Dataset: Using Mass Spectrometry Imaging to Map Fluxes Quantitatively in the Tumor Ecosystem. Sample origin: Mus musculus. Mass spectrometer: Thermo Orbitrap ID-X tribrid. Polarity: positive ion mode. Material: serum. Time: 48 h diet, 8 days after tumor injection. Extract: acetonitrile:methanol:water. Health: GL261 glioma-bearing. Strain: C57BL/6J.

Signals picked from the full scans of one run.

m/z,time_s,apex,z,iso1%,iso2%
216.925,862,5.2e3,-,-,-
116.080,862,4.6e3,-,-,-
412.873,864,4.6e4,-,-,-
454.829,864,8.0e3,-,-,-
566.855,864,7.9e3,-,-,-
632.801,864,7.3e3,-,-,-
292.904,864,5.6e3,-,-,-
296.876,864,4.7e3,-,-,-
125.082,864,4.6e3,-,-,-
314.886,864,3.9e3,-,-,-
106.065,864,3.8e3,-,-,-
128.954,866,7.0e4,-,-,-
434.855,866,3.6e4,-,-,-
588.837,866,1.7e4,-,-,-
456.837,866,1.6e4,-,-,-
436.831,866,1.5e4,-,-,-
610.819,866,1.5e4,-,-,-
478.819,866,8.6e3,-,-,-
234.918,866,5.9e3,-,-,-
612.795,866,5.8e3,-,-,-
634.777,866,5.4e3,-,-,-
742.819,866,5.2e3,-,-,-
476.812,866,3.7e3,-,-,-
124.087,868,1.7e5,-,-,-
764.800,868,6.4e3,-,-,-
590.813,868,5.4e3,-,-,-
786.783,868,4.8e3,-,-,-
168.066,868,4.3e3,-,-,-
120.066,871,4.2e3,-,-,-
182.092,871,4.2e3,-,-,-
271.227,871,3.4e3,-,-,-
277.977,873,1.1e5,-,-,-
460.850,873,5.6e3,-,-,-
478.848,873,5.5e3,-,-,-
139.112,873,4.5e3,-,-,-
282.279,873,4.3e3,-,-,-
357.112,873,4.2e3,-,-,-
125.038,873,4.0e3,-,-,-
155.070,873,3.8e3,-,-,-
286.881,873,3.4e3,-,-,-
253.977,875,4.6e3,-,-,-
794.753,875,3.9e3,-,-,-
146.984,875,3.7e3,-,-,-
148.076,875,3.1e3,-,-,-
131.081,875,3.0e3,-,-,-
209.117,877,4.0e3,-,-,-
269.211,877,3.6e3,-,-,-
176.967,880,2.7e4,-,-,-
258.932,880,6.3e3,-,-,-
150.066,880,4.8e3,-,-,-
198.112,880,4.4e3,-,-,-
320.894,880,4.4e3,-,-,-
127.075,880,4.3e3,-,-,-
167.118,880,4.0e3,-,-,-
418.869,880,4.0e3,-,-,-
103.054,880,4.0e3,-,-,-
453.343,880,4.0e3,-,-,-
235.966,882,1.7e5,-,-,-
279.960,882,4.5e3,-,-,-
442.839,882,4.2e3,-,-,-
236.950,884,7.4e4,-,-,-
183.113,884,4.5e3,-,-,-
640.785,884,4.2e3,-,-,-
278.980,884,4.2e3,-,-,-
198.959,884,3.7e3,-,-,-
214.099,887,4.8e3,-,-,-
174.113,887,4.7e3,-,-,-
498.834,887,4.6e3,-,-,-
154.097,887,4.2e3,-,-,-
137.107,887,3.8e3,-,-,-
200.164,887,3.8e3,-,-,-
155.082,887,3.3e3,-,-,-
186.149,887,3.2e3,-,-,-
259.975,889,4.5e3,-,-,-
135.080,889,4.4e3,-,-,-
436.871,889,4.2e3,-,-,-
414.887,889,3.9e3,-,-,-
616.795,889,3.8e3,-,-,-
153.085,889,3.6e3,-,-,-
638.809,889,3.2e3,-,-,-
359.926,891,3.6e3,-,-,-
85.076,896,4.0e3,-,-,-
212.101,898,4.5e3,-,-,-
176.980,900,6.1e3,-,-,-
375.921,900,4.9e3,-,-,-
794.767,900,4.3e3,-,-,-
115.096,900,4.0e3,-,-,-
376.921,900,3.5e3,-,-,-
225.196,902,4.5e3,-,-,-
269.247,902,4.1e3,-,-,-
108.056,902,3.9e3,-,-,-
133.086,905,5.6e3,-,-,-
198.948,905,3.6e3,-,-,-
147.977,905,3.4e3,-,-,-
88.113,907,4.4e3,-,-,-
176.967,909,2.5e4,-,-,-
190.126,909,4.5e3,-,-,-
165.113,909,4.3e3,-,-,-
222.029,909,3.7e3,-,-,-
97.005,911,5.2e3,-,-,-
